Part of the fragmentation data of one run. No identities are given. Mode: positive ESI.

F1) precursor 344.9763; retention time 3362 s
309.3681  999; 303.9811  943; 328.3567  891; 299.3365  730; 335.9195  667; 251.2007  658; 263.3239  510; 313.2276  490; 330.0637  363; 327.2846  266;
106.0074  228; 158.1445  175; 329.0092  152; 163.1994  130; 134.9916  120

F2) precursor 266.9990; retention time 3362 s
224.9788  999; 223.9790  213; 245.9663  58; 209.8923  53; 113.0209  52; 233.9496  46; 229.9380  43

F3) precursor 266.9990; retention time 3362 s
249.2714  999; 250.2124  163; 123.1075  135; 164.9507  122; 182.1141  120; 186.9832  101; 125.0246  68; 209.1524  58; 114.9311  45; 121.0987  42;
224.1409  29

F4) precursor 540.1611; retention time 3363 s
283.0482  999; 301.0590  921; 419.0325  774; 149.0448  666; 151.0415  477; 285.0460  354; 303.0565  336; 284.0489  332; 302.0592  319; 417.0347  273;
282.0513  271; 300.0621  244; 281.0513  244; 418.0345  221; 346.9738  217; 299.0611  215; 348.9723  175; 150.0440  170

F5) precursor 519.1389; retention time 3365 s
281.0510  999; 299.0616  866; 149.0448  658; 344.9761  349; 415.0354  194; 326.9658  164; 221.0842  141; 147.0655  133; 167.0553  118; 359.0288  112;
341.0175  88; 223.0637  66; 239.0947  65; 225.0429  63; 319.9437  22; 193.0515  22

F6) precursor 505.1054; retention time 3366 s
149.0449  999; 417.0350  543; 283.0486  478; 301.0593  432; 281.0512  403; 299.0621  388; 346.9739  353; 151.0416  310; 221.0846  190; 147.0657  176;
282.0515  174; 328.9632  174; 167.0555  166; 361.0262  165; 300.0623  157; 344.9768  155; 343.0160  149; 150.0437  131

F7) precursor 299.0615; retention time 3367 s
283.1111  999; 281.2062  552; 169.0581  240; 199.0825  202; 240.2673  192; 221.1095  176; 253.2583  152; 264.1441  127; 211.2631  125; 214.1846  104;
257.2574  92; 193.0506  80; 243.0974  77; 185.1760  76; 220.1364  70; 239.1644  58; 270.2861  54; 113.0884  36

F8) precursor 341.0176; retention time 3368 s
341.0176  999; 324.9863  175; 326.9648  9; 91.0572  6

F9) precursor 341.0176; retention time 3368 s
325.0303  999; 326.1648  821; 323.3685  195; 326.9642  111; 249.2810  31; 151.1323  23; 170.1417  22; 281.1583  20

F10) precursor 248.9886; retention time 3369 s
132.1536  999; 118.0993  377; 231.1864  132; 161.1717  127; 176.1329  112; 239.1410  112; 203.2544  52; 241.0327  44; 175.0841  42; 230.2187  42;
171.0936  35; 149.0825  34; 137.0715  30; 221.1874  27; 160.1563  23; 153.0870  21; 243.0795  21

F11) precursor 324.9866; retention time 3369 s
324.9865  999; 309.9632  7; 265.9875  6; 264.9875  6

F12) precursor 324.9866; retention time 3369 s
307.2534  999; 265.0915  297; 306.3523  238; 137.1367  133; 193.1677  93; 111.0502  88; 241.2811  80; 168.2123  79; 123.0587  70; 237.0149  68;
212.1535  67; 240.2983  62; 283.1402  61; 293.2706  59; 280.2482  59; 267.3090  58; 97.1175  49; 213.0477  48

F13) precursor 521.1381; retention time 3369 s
264.2685  999; 265.2719  224; 282.2795  196; 252.2686  128; 502.4983  54; 283.2809  39; 301.0585  31; 97.1007  27; 256.2630  25; 253.2725  22;
283.0506  21; 123.1167  21

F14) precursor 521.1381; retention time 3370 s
505.1637  999; 264.3018  546; 283.0905  212; 281.0649  170; 282.1712  131; 265.2764  118; 301.0850  98; 299.0343  86; 256.2787  31; 300.1013  25;
417.1181  20

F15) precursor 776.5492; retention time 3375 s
391.2913  999; 390.2790  740; 392.2809  548; 635.5814  363; 386.2791  301; 591.5769  284; 758.6212  282; 387.2819  215; 385.2794  182; 733.5187  118;
757.6690  39; 183.9439  34

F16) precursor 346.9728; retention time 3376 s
329.3719  999; 203.0453  399; 216.2748  359; 263.2859  267; 330.2691  248; 328.2992  239; 249.2173  235; 311.2614  201; 151.0674  194; 258.1948  183;
95.0768  139; 202.2589  131; 163.1866  121; 250.1765  102; 319.3440  70

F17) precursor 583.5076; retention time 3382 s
279.2755  999; 565.5920  505; 527.4755  346; 269.2414  191; 285.2585  173; 287.2605  89; 277.2679  88; 203.1358  84; 425.5130  72; 201.1994  62;
547.6630  59; 267.3332  58; 471.4105  54; 525.4625  50; 271.2683  48; 283.3297  42; 175.1574  41; 171.1665  40

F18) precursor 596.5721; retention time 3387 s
538.5151  999; 520.5504  336; 579.5540  244; 578.5684  228; 577.5706  87; 561.6122  86; 551.3596  41; 236.2107  40; 541.6122  39; 539.4541  38;
533.6440  29; 564.7861  28; 560.9013  27; 184.0855  26; 586.8494  23; 325.2447  20

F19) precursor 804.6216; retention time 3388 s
746.6821  999; 619.6981  805; 745.6290  647; 605.6636  536; 184.0144  186; 663.6078  120; 621.6160  90; 744.9505  46; 786.7898  26; 761.6480  24;
787.7741  24

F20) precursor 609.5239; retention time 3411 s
279.2406  999; 591.5573  900; 305.2766  547; 355.0895  493; 592.6391  199; 269.2694  166; 285.2289  134; 311.3151  120; 517.6200  114; 535.6531  110;
287.2956  109; 573.6779  106; 203.1448  105; 147.1335  105; 213.1772  95; 553.5125  85; 277.2816  85; 267.2193  78

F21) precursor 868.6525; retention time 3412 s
683.7059  999; 810.7584  511; 808.5792  136; 727.6216  103; 809.5923  92; 184.0396  58; 612.3575  44; 681.7003  42; 682.7756  41; 478.4067  37;
850.7103  33; 684.4405  30; 626.4385  27; 490.4924  22; 770.8077  21

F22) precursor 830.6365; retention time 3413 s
647.5000  999; 184.0734  960; 146.9817  410; 625.5176  196; 771.4921  149; 248.1048  47; 246.0898  34; 124.9997  32; 339.2894  26; 185.0765  25

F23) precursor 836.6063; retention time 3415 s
183.9637  999; 184.9716  272; 651.5660  206; 777.6744  99; 186.0394  80; 754.7360  46; 653.6711  33; 749.4581  30; 776.7404  26; 818.9196  21;
262.0729  21

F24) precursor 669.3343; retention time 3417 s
652.2405  999; 295.2777  902; 340.0329  299; 277.2635  111; 649.8765  30; 650.6081  21

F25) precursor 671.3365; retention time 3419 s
654.4143  999; 295.3308  538; 297.3134  310; 653.7333  229; 342.0449  221; 296.3182  189; 340.0287  129; 341.1160  72; 277.3040  61; 652.7283  32

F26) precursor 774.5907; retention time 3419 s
184.0318  999; 185.0143  221; 730.6417  104; 731.6248  76; 185.9996  49; 650.6506  44; 649.6681  34; 390.3505  25; 633.7367  20

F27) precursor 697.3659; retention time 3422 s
599.5883  999; 573.6269  233; 572.6573  178; 577.6611  131; 679.7424  89; 680.5835  87; 678.9921  72; 654.7001  34; 639.6776  34; 371.3694  33;
571.5544  30; 613.7398  27; 550.6669  25; 580.7574  24; 688.6099  23; 567.4325  23; 638.5339  22; 564.7291  22

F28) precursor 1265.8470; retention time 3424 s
1247.9791  999; 957.8849  452; 974.8906  423; 797.0070  349; 956.8060  249; 812.3861  216; 633.8416  197; 897.6865  183; 959.0282  160; 583.6021  132;
616.9321  126; 794.8305  99; 602.7787  81; 558.6396  77; 875.8215  74; 265.2729  73; 832.7253  67; 480.2686  61

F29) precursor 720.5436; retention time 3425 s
184.0186  999; 185.0102  165; 578.6285  112; 579.6356  76; 185.9956  20

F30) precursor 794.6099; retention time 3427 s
653.6349  999; 184.0308  714; 735.6192  234; 652.6889  135; 614.7306  73; 611.6110  48; 264.2596  45; 185.0127  36; 651.7105  31; 632.7393  26;
654.2444  20

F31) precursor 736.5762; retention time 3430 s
184.0734  999; 185.0768  243; 186.0776  101; 736.5767  47

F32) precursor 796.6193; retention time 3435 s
183.9926  999; 184.9511  153; 615.7015  114; 736.5717  92; 655.6307  49; 654.6214  43; 264.2358  42; 633.7236  37; 737.5366  34; 265.2434  33;
614.8011  27; 616.6967  24; 185.9672  21

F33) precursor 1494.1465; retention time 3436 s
760.7296  999; 734.7041  889; 748.7111  139; 774.7172  131; 1435.2202  58; 943.7809  58; 917.7509  56

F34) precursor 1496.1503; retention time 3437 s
761.7604  999; 735.7277  861; 734.7375  650; 760.7784  603; 762.7418  536; 736.6986  426; 775.7632  134; 749.7629  113; 1437.3090  96; 748.7240  88;
750.7574  79; 776.7764  74; 774.7860  73; 944.8168  62; 918.7958  47; 919.8529  39; 945.8107  37; 1436.3226  23

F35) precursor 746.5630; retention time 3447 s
605.6234  999; 184.0036  646; 604.6717  211; 603.6423  88; 184.9899  34

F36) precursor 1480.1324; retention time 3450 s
719.7275  999; 761.7380  714; 718.7612  600; 720.7126  556; 760.6838  536; 762.7258  366; 746.7281  261; 734.7043  260; 1421.3103  129; 745.7870  127;
775.8647  116; 732.7426  99; 733.7966  93; 944.7832  85; 774.7343  78; 776.7603  68; 945.6705  65; 748.6759  60

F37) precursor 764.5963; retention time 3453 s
184.0735  999; 186.0777  420; 185.0770  417; 187.0812  94; 124.9998  40

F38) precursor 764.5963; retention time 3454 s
183.9610  999; 185.9922  544; 184.9473  508; 186.9714  130; 705.6209  71; 378.2815  70; 746.5984  43; 387.3410  34; 499.3842  29; 187.9825  26

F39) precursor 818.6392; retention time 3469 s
760.7540  999; 184.0493  945; 677.6476  428; 759.7282  397; 633.7775  334; 759.0670  110; 775.6733  36; 552.4554  27; 184.9767  24; 800.9867  23;
632.9238  22

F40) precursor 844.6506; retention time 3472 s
786.7181  999; 659.7181  545; 703.6711  529; 785.6826  452; 184.0152  172; 784.7197  60; 826.9560  54; 657.7604  30; 661.6584  29

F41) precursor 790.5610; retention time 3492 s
184.0735  999; 185.0770  350; 186.0777  325; 649.5172  282; 164.0083  104; 747.4926  92; 627.5349  61; 187.0814  51; 731.4986  48; 120.9660  40

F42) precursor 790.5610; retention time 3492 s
184.0552  999; 747.6373  535; 649.6697  532; 185.0486  339; 605.6947  296; 186.0544  266; 731.6593  196; 187.1474  38; 667.7065  32

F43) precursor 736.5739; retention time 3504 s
184.0733  999; 185.0768  243; 186.0776  110; 736.5659  61; 266.2841  37; 267.2871  36

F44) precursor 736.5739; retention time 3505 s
184.0090  999; 184.9959  270; 186.0124  113; 266.2872  23

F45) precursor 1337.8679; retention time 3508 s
786.7496  999; 971.8513  850; 1320.0350  667; 1116.8779  486; 630.8240  388; 1134.8143  373; 954.8624  313; 973.0020  274; 648.8538  215; 971.1315  214;
1301.2759  181; 808.6231  178; 973.9606  150; 969.9776  148; 1055.7535  95; 775.0261  92; 1132.9845  89; 509.7551  85

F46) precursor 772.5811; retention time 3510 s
184.0131  999; 631.6935  661; 630.7006  193; 629.7121  68; 712.5719  57; 729.6949  51; 603.6588  50; 184.9087  44; 713.6175  43

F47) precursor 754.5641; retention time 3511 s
390.3087  999; 391.3116  753; 389.3055  490; 365.2648  169; 613.5139  137; 364.2614  133; 164.0085  114; 591.5350  104; 366.2670  75; 184.0735  69;
711.4939  60; 267.2875  53; 266.2844  52; 571.4653  45; 146.9819  45; 120.9661  43; 121.1012  39; 695.5066  38

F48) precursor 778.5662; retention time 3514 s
393.3337  999; 392.3370  786; 390.3318  637; 394.3311  444; 760.6786  426; 386.3267  344; 389.3624  222; 387.3156  204; 385.3120  193; 759.7085  143;
637.5552  50; 294.3259  24; 295.3445  23

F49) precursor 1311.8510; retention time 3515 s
604.7278  999; 1293.9792  748; 928.8804  413; 1109.0259  401; 1091.0327  378; 1029.8472  252; 768.5075  239; 786.9238  219; 760.7662  214; 1149.9404  213;
810.9148  205; 784.8528  192; 582.8525  172; 829.1830  155; 946.6685  146; 1265.8673  138; 945.8240  137; 1147.4374  134

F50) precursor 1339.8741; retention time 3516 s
760.7781  999; 786.7124  760; 1322.1317  633; 850.5679  469; 973.5844  393; 1136.0221  368; 1209.7972  325; 1082.7799  287; 1177.0177  257; 631.8568  224;
837.0406  221; 787.7540  220; 575.4962  220; 956.9316  186; 632.8966  180; 1133.8011  178; 972.8090  173; 761.9754  158

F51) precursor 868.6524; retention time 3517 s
184.0733  999; 685.4162  294; 683.5954  213; 504.3441  90; 207.9988  50; 124.9998  46; 371.4227  35; 118.0326  34; 633.2269  30; 270.8277  30;
559.4113  29; 172.0001  28; 580.9695  26; 320.3924  26

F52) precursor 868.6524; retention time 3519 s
683.7234  999; 810.7287  601; 809.7841  130; 685.6591  100; 504.5551  87; 808.7914  51; 727.9134  36; 686.5938  34; 586.4590  33; 783.8448  29;
184.0879  24; 825.7087  22

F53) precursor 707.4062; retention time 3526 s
351.3429  999; 184.0195  641; 690.2888  520; 322.0181  314; 333.3451  262; 185.0117  52; 688.7648  48

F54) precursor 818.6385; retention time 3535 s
633.6509  999; 183.9962  263; 759.6488  208; 677.4877  185; 760.6680  178; 775.6035  139; 504.4681  48; 758.8915  31; 720.7194  24; 800.7896  20

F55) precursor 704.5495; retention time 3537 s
365.3107  999; 364.3096  719; 366.2964  542; 686.6553  293; 340.3203  245; 341.3304  163; 339.3272  155; 391.3183  130; 563.6094  112; 184.0260  107;
392.3209  96; 390.2952  70; 685.6984  54; 393.3185  33; 394.4285  22; 313.3516  22; 314.3763  20

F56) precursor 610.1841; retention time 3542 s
355.0703  999; 221.0847  304; 285.0099  241; 281.0515  185; 299.0621  160; 149.0451  154; 400.9852  143; 239.0953  115; 415.0372  111; 266.9994  77;
418.9957  57; 344.9771  43; 167.0557  27; 356.0706  27; 147.0658  25; 225.0432  24; 489.0560  24; 326.9662  23

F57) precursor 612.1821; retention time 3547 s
357.0682  999; 355.0705  675; 356.0708  428; 221.0847  344; 285.0099  248; 149.0450  240; 287.0070  175; 281.0513  168; 402.9828  168; 299.0620  146;
223.0813  136; 283.0485  133; 239.0952  132; 417.0358  122; 301.0593  102; 286.0100  102; 222.0851  101; 300.0620  70

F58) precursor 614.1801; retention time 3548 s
357.0678  999; 359.0658  563; 358.0682  478; 287.0068  338; 356.0707  298; 221.0844  259; 223.0811  255; 149.0450  247; 355.0706  230; 283.0486  192;
285.0096  161; 301.0593  155; 402.9825  152; 404.9804  149; 222.0854  136; 286.0100  130; 241.0916  121; 151.0416  118

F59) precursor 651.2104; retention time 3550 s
633.7191  999; 632.6942  974; 341.3680  193; 593.5695  182; 615.7286  141; 591.5711  96; 607.7469  90; 339.2877  87; 351.3445  85; 595.4814  82;
338.6703  80; 614.8765  74; 553.7275  66; 453.5519  66; 643.2123  66; 594.6129  59; 190.1837  59; 573.4823  57

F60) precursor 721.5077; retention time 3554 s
183.9725  999; 580.6689  398; 185.0451  204; 663.5722  163; 703.7047  112; 597.6334  109; 704.7798  98; 578.7155  51; 662.6152  46; 579.6837  45;
380.1742  40; 665.8110  31; 466.0620  29; 689.5549  27; 679.6207  26; 685.2705  24; 186.1656  23; 623.8153  23

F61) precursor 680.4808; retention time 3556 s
663.5742  999; 662.8428  416; 539.6011  235; 624.6107  117; 645.5932  72; 535.6384  68; 561.7378  62; 644.4892  51; 633.0851  47; 617.7621  41;
341.3107  40; 441.2972  37; 229.2331  33; 342.3805  30; 537.4968  30; 621.6558  29; 189.1515  28; 321.2234  28

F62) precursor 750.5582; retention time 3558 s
184.0735  999; 707.5001  335; 185.0768  201; 387.2905  161; 164.0086  118; 186.0777  90; 587.5477  67; 120.9666  64; 609.5132  64; 146.9823  59;
626.5261  51; 551.3093  46; 255.8317  34; 146.9453  34; 315.8055  32; 349.7088  31; 285.8567  30; 447.2788  30

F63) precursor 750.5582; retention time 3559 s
707.6476  999; 184.0647  920; 364.3879  491; 625.6167  373; 626.7224  348; 663.6332  273; 390.3951  272; 732.7732  150; 185.1710  137; 387.4280  131;
609.8314  122; 627.7817  52; 412.4042  50; 565.7945  48; 361.3294  46; 186.1327  46; 359.3917  43; 441.4528  33

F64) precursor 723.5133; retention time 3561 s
599.6367  999; 664.6033  664; 663.6472  266; 608.6938  62; 705.8366  48; 577.7696  47; 184.1521  44; 625.7097  33; 266.2040  28

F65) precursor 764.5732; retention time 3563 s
184.0114  999; 378.3136  779; 584.6865  579; 185.0291  546; 186.0833  316; 579.6324  303; 387.2922  260; 264.3266  250; 664.5832  174; 602.6630  171;
746.6602  167; 665.6046  140; 586.7408  130; 663.5555  125; 187.0297  88; 406.4468  46; 583.7615  29; 497.5651  26

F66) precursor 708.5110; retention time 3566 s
552.3323  999; 608.3952  706; 496.2701  554; 551.3287  316; 495.2644  238; 664.4583  183; 607.3925  81; 440.2053  41; 439.1986  29; 383.1253  23

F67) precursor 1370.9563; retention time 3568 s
786.6539  999; 787.7551  485; 1354.0073  178; 1308.1691  157; 768.7850  123; 1208.2295  120; 1069.1895  99; 768.0885  84; 413.5021  76; 808.9340  57;
1337.2473  54

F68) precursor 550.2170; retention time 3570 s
533.1147  999; 531.6273  601; 265.2773  389; 369.1488  388; 221.0676  351; 264.2757  338; 443.1098  232; 295.1065  207; 519.5933  87; 239.0995  61;
313.2958  54; 517.1619  44; 266.2239  38; 282.2882  24; 237.1974  20

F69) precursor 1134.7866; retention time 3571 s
1116.9043  999; 630.7354  602; 954.8618  152; 648.7400  114; 972.8632  106; 792.8387  94; 810.8813  35; 972.0272  30; 612.8519  28; 264.3269  28

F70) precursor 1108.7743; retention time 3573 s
1090.8656  999; 604.6844  628; 928.8102  204; 946.7808  145; 622.6749  128; 766.7330  71; 586.6887  61; 264.2976  41; 784.7794  37

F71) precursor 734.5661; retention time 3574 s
184.0387  999; 294.3257  141; 185.0410  25

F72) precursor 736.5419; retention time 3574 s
184.0734  999; 185.0769  234; 295.3189  142; 294.3154  126; 186.0776  106; 124.9996  30

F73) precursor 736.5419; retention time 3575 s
183.9780  999; 663.5217  344; 184.9810  266; 294.2701  193; 295.2867  141; 185.9871  60; 607.4641  42; 296.2912  31

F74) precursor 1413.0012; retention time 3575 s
1046.8951  999; 1382.3875  935; 1264.3643  909; 1209.9806  838; 1047.9136  760; 784.7703  720; 652.7292  572; 836.7225  571; 1002.7081  548; 753.6421  496;
1347.7959  481; 1285.3862  467; 1378.2480  454; 1139.6355  356; 625.4879  336; 661.6121  320; 600.7896  286; 1376.9880  281

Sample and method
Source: Homo sapiens
MS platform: LTQ Orbitrap Velos
Study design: Primary human lung fibroblasts were infected with recombinant MERS coronavirus (icMERS-CoV) or mock-infected, and cells were collected over a 0 to 48 h time course for lipidomics. The design compares infected with time-matched mock cells, with five replicates per condition.
Preparation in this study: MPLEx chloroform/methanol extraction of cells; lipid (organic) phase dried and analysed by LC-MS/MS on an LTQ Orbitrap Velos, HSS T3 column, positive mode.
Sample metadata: treatment: mock infection (no virus); time: 36 h; method: lipidomics LC-MS/MS, positive mode, HSS T3, LTQ Orbitrap Velos; material: primary lung fibroblasts
Title: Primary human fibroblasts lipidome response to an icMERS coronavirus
